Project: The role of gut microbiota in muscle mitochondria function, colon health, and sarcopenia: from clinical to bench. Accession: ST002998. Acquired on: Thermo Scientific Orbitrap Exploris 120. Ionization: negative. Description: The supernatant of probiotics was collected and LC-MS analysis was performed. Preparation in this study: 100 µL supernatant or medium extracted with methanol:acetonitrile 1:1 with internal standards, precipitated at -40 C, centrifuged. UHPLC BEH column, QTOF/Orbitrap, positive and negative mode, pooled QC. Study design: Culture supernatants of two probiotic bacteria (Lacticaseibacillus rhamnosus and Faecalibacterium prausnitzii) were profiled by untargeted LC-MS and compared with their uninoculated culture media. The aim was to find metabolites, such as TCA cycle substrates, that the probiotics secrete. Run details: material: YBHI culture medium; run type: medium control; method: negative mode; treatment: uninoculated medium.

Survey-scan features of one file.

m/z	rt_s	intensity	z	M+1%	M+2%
850.5	207	9.4e5	-	-	-
920.6	207	8.8e5	-	-	-
891.5	207	8.8e5	-	-	-
932.5	207	8.4e5	-	-	-
961.6	207	8.4e5	-	-	-
838.5	207	8.0e5	-	-	-
845.0	207	7.9e5	-	-	-
862.5	207	7.2e5	-	-	-
452.0	207	7.1e5	-	-	-
88.6	207	7.0e5	-	-	-
915.0	207	6.5e5	-	-	-
973.5	207	5.9e5	-	-	-
833.0	207	5.7e5	-	-	-
1026.0	207	4.9e5	-	-	-
985.5	207	4.8e5	-	-	-
1014.5	207	4.1e5	-	-	-
673.0	207	3.8e5	-	-	-
76.3	207	3.0e5	-	-	-
212.1	207	2.7e6	-	-	-
70.4	207	2.0e6	-	-	-
183.0	207	1.5e6	-	-	-
750.9	207	1.5e6	1	43	-
263.0	207	1.4e6	-	-	-
376.1	207	1.2e6	-	-	-
1009.0	207	1.1e6	-	-	-
127.0	207	1.0e6	-	-	-
927.0	207	1.0e6	-	-	-
768.5	207	1.0e6	-	-	-
780.5	207	9.2e5	-	-	-
903.5	207	8.5e5	-	-	-
1091.0	207	7.9e5	-	-	-
779.0	207	7.9e5	-	-	-
792.0	207	7.4e5	-	-	-
698.5	207	6.1e5	-	-	-
697.0	207	5.7e5	-	-	-
320.1	207	4.6e5	-	-	-
669.0	207	4.5e5	-	-	-
1113.6	207	4.2e5	-	-	-
77.0	207	2.7e5	-	-	-
99.0	208	2.7e6	-	-	-
423.1	208	2.1e6	-	-	-
505.1	208	2.0e6	-	-	-
181.0	208	1.9e6	-	-	-
587.1	208	1.8e6	-	-	-
856.1	208	1.8e6	-	-	-
751.4	208	9.7e5	-	-	-
187.1	208	5.4e5	-	-	-
298.1	209	2.6e6	-	-	-
441.2	209	2.0e6	-	-	-
386.7	209	1.4e6	-	-	-
443.2	209	1.1e6	-	-	-
542.2	209	9.8e5	-	-	-
564.2	209	5.8e5	-	-	-
834.3	209	4.3e5	-	-	-
403.2	209	1.5e6	-	-	-
213.0	209	1.2e6	-	-	-
357.1	209	1.1e6	-	-	-
504.2	209	7.0e5	-	-	-
774.3	209	6.6e5	-	-	-
591.2	209	5.7e5	-	-	-
256.1	209	5.2e5	-	-	-
352.1	209	4.7e5	-	-	-
1091.1	209	4.2e5	-	-	-
115.0	209	2.1e5	-	-	-
72.0	209	1.9e5	-	-	-
646.3	209	1.7e5	-	-	-
370.2	210	3.1e6	-	-	-
226.1	210	2.7e6	-	-	-
399.2	210	1.6e6	1	16	-
472.2	210	1.3e6	1	31	-
392.1	210	1.2e6	-	-	-
343.2	210	1.1e6	-	-	-
459.1	210	8.5e5	-	-	-
368.2	210	5.1e5	-	-	-
1091.6	210	3.6e5	-	-	-
349.1	210	3.3e5	-	-	-
286.2	211	2.7e6	-	-	-
228.1	211	1.7e6	-	-	-
569.3	211	1.6e6	1	24	-
366.2	211	1.4e6	-	-	-
279.6	211	1.3e6	-	-	-
534.3	211	1.2e6	1	34	-
250.1	211	9.9e5	-	-	-
211.1	211	9.1e5	-	-	-
378.1	211	8.4e5	-	-	-
705.3	211	8.1e5	1	48	-
210.1	211	7.7e5	-	-	-
329.2	211	7.0e5	-	-	-
543.3	211	6.0e5	-	-	-
414.3	211	5.4e5	-	-	-
555.2	211	5.0e5	-	-	-
488.2	211	4.9e5	-	-	-
466.2	211	4.7e5	-	-	-
756.4	211	4.0e5	-	-	-
280.1	211	3.8e5	-	-	-
420.2	211	3.8e5	-	-	-
321.1	211	3.8e5	-	-	-
264.1	211	3.6e5	-	-	-
513.8	211	3.0e5	-	-	-
783.3	211	2.9e5	-	-	-
710.3	211	2.5e5	-	-	-
402.1	211	1.8e5	-	-	-
523.2	211	3.0e6	1	29	-
356.1	211	2.9e6	-	-	-
363.1	211	1.8e6	-	-	-
688.3	211	1.6e6	1	47	-
412.7	211	1.4e6	-	-	-
452.7	211	1.3e6	-	-	-
332.7	211	9.2e5	-	-	-
326.1	211	8.7e5	-	-	-
413.2	211	7.5e5	-	-	-
338.1	211	5.9e5	-	-	-
624.3	211	5.8e5	1	36	-
350.1	211	4.9e5	-	-	-
730.3	211	4.8e5	1	35	-
445.2	211	4.8e5	-	-	-
251.1	211	4.0e5	-	-	-
430.2	211	3.9e5	-	-	-
453.2	211	3.9e5	-	-	-
257.1	211	3.7e5	-	-	-
519.3	211	3.7e5	-	-	-
372.1	211	3.3e5	-	-	-
439.7	211	3.0e5	-	-	-
720.3	211	3.0e5	-	-	-
616.8	211	2.9e5	-	-	-
566.2	211	2.7e5	-	-	-
440.2	211	2.7e5	-	-	-
426.2	211	2.7e5	-	-	-
520.3	211	2.4e5	-	-	-
600.3	211	2.4e5	-	-	-
542.8	211	2.3e5	-	-	-
617.3	211	2.3e5	-	-	-
369.2	212	2.8e6	-	-	-
544.2	212	2.6e6	1	27	6
272.2	212	2.5e6	-	-	-
287.1	212	1.8e6	-	-	-
227.1	212	1.8e6	-	-	-
190.1	212	1.7e6	-	-	-
273.1	212	1.2e6	-	-	-
605.3	212	1.1e6	1	33	-
1028.5	212	9.8e5	1	45	-
455.2	212	6.0e5	-	-	-
660.3	212	4.7e5	-	-	-
339.0	212	4.6e5	-	-	-
538.8	212	3.9e5	-	-	-
354.2	212	3.7e5	-	-	-
424.1	212	3.4e5	-	-	-
467.2	212	3.4e5	-	-	-
906.5	212	3.3e5	-	-	-
770.4	212	3.1e5	-	-	-
430.7	212	2.8e5	-	-	-
323.1	212	2.6e5	-	-	-
623.3	212	2.3e5	-	-	-
336.1	212	2.2e5	-	-	-
493.2	212	1.5e5	-	-	-
1006.6	213	3.0e6	1	52	20
359.2	213	7.9e5	-	-	-
417.2	213	7.1e5	-	-	-
715.3	213	6.7e5	1	50	-
180.1	213	5.9e5	-	-	-
184.1	213	5.2e5	-	-	-
358.2	213	3.7e5	-	-	-
284.1	213	3.3e5	-	-	-
256.2	213	1.4e5	-	-	-
525.2	213	2.2e6	1	24	-
428.2	213	1.1e6	-	-	-
199.0	213	7.9e5	-	-	-
434.2	213	6.1e5	-	-	-
314.1	213	6.0e5	-	-	-
1041.6	213	5.5e5	1	58	-
415.2	213	5.1e5	-	-	-
655.3	213	4.6e5	-	-	-
533.2	213	3.9e5	-	-	-
327.1	213	2.8e5	-	-	-
265.1	213	2.2e5	-	-	-
630.3	213	2.1e5	-	-	-
444.2	213	2.1e5	-	-	-
136.1	213	1.7e5	-	-	-
253.1	213	1.5e5	-	-	-
690.3	213	1.4e5	-	-	-
351.1	214	1.7e6	-	-	-
823.9	214	1.4e6	-	-	-
156.0	214	1.4e6	-	-	-
367.1	214	1.2e6	-	-	-
824.4	214	1.2e6	-	-	-
511.2	214	1.1e6	-	-	-
230.1	214	1.1e6	-	-	-
859.5	214	1.1e6	-	-	-
285.1	214	1.0e6	-	-	-
601.3	214	1.0e6	-	-	-
215.1	214	9.2e5	-	-	-
271.1	214	9.0e5	-	-	-
613.3	214	7.2e5	-	-	-
581.3	214	6.1e5	-	-	-
858.9	214	5.9e5	1	70	-
1042.1	214	5.5e5	-	-	-
328.1	214	4.7e5	-	-	-
654.4	214	4.1e5	-	-	-
299.1	214	3.8e5	-	-	-
619.8	214	3.5e5	-	-	-
